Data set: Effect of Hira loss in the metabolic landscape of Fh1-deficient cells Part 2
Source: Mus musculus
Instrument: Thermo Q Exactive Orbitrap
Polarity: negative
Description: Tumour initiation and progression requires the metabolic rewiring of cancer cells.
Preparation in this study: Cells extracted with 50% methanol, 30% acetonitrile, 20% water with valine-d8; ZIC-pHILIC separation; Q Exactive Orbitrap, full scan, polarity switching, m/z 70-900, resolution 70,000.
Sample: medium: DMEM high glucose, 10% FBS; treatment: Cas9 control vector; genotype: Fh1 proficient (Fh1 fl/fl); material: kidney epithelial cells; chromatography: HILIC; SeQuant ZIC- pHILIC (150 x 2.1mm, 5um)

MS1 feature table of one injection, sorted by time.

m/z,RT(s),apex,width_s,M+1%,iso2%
755.137,577,1.7e5,5,-,-
881.168,577,1.4e5,10,-,-
103.015,577,1.3e5,11,-,-
250.020,577,1.2e5,7,-,-
79.957,578,3.4e5,19,-,-
630.121,578,3.0e5,9,-,-
880.153,578,9.6e4,4,-,-
125.004,580,8.8e5,12,-,-
124.001,580,5.4e5,21,-,-
124.014,580,4.9e5,15,-,-
245.114,580,4.7e5,14,-,-
631.141,580,4.7e5,12,-,-
123.998,580,3.4e5,11,-,-
505.107,580,3.1e5,9,-,-
124.016,580,2.7e5,15,-,-
124.018,580,2.5e5,17,-,-
127.077,580,2.4e5,239,-,-
286.060,580,1.6e5,9,-,-
636.177,580,1.1e5,7,-,-
633.138,580,9.5e4,11,-,-
452.168,580,9.3e4,16,-,-
85.030,581,6.6e5,37,-,-
73.030,581,5.9e5,9,-,-
124.021,581,5.0e5,16,10,-
637.196,581,3.7e5,7,-,-
364.093,581,3.6e5,14,-,-
306.087,581,3.3e5,25,-,-
91.040,581,3.0e5,136,-,-
244.119,581,2.3e5,38,-,-
762.210,581,2.0e5,7,-,-
187.061,581,1.5e5,35,-,-
511.162,581,1.2e5,7,-,-
128.008,581,8.7e4,12,-,-
117.019,582,7.8e5,78,-,-
188.093,582,3.9e5,19,-,-
268.104,582,3.5e5,9,-,-
170.082,582,1.8e5,7,-,-
277.059,582,1.5e5,11,-,-
216.088,582,1.3e5,34,-,-
692.244,582,1.2e5,5,-,-
124.029,582,1.1e5,14,-,-
436.159,583,9.2e5,14,21,-
115.040,583,4.3e5,10,-,-
184.061,583,4.1e5,99,-,-
328.117,583,4.0e5,12,-,-
300.086,583,3.7e5,14,-,-
341.150,583,3.2e5,15,-,-
643.251,583,2.8e5,9,-,-
763.230,583,2.8e5,7,13,-
189.077,583,2.6e5,31,-,-
346.128,583,2.2e5,9,-,-
78.958,583,2.1e5,5,-,-
171.013,583,1.9e5,9,-,-
201.077,583,1.7e5,39,-,-
227.093,583,1.6e5,29,-,-
894.298,583,1.5e5,5,-,-
261.132,583,1.2e5,6,-,-
131.059,583,1.1e5,9,-,-
140.072,585,9.1e5,91,-,-
279.077,585,8.8e5,14,-,-
112.052,585,6.3e5,171,-,-
292.073,585,6.0e5,12,-,-
238.109,585,3.6e5,37,-,-
202.084,585,3.2e5,11,-,-
213.017,585,2.4e5,14,-,-
348.087,585,2.2e5,11,-,-
152.044,585,1.6e5,14,-,-
122.033,585,1.5e5,25,-,-
294.070,585,1.4e5,16,-,-
199.098,585,1.3e5,33,-,-
303.145,585,1.2e5,6,-,-
149.046,585,1.2e5,5,-,-
376.138,585,1.2e5,9,-,-
299.101,585,1.1e5,14,-,-
386.147,585,1.1e5,7,-,-
275.054,585,8.8e4,10,-,-
194.059,585,8.2e4,15,-,-
316.117,586,7.4e5,14,13,42
73.030,586,6.3e5,15,-,-
102.056,586,5.3e5,90,-,-
644.270,586,4.5e5,11,31,-
638.215,586,4.3e5,14,25,-
152.996,586,4.2e5,14,-,-
238.128,586,4.0e5,34,-,-
181.027,586,3.5e5,14,-,-
769.285,586,3.0e5,12,38,-
164.035,586,2.5e5,38,-,-
137.036,586,2.2e5,33,-,-
349.162,586,2.1e5,12,-,-
78.958,586,2.0e5,16,-,-
119.054,586,2.0e5,16,-,-
241.145,586,1.8e5,38,-,-
693.263,586,1.6e5,11,-,-
89.038,586,1.4e5,12,-,-
79.526,586,1.4e5,11,-,-
321.050,586,1.2e5,11,-,-
146.013,586,9.0e4,17,-,-
241.072,586,8.7e4,11,-,-
194.082,586,8.5e4,36,-,-
513.199,587,7.3e5,10,19,-
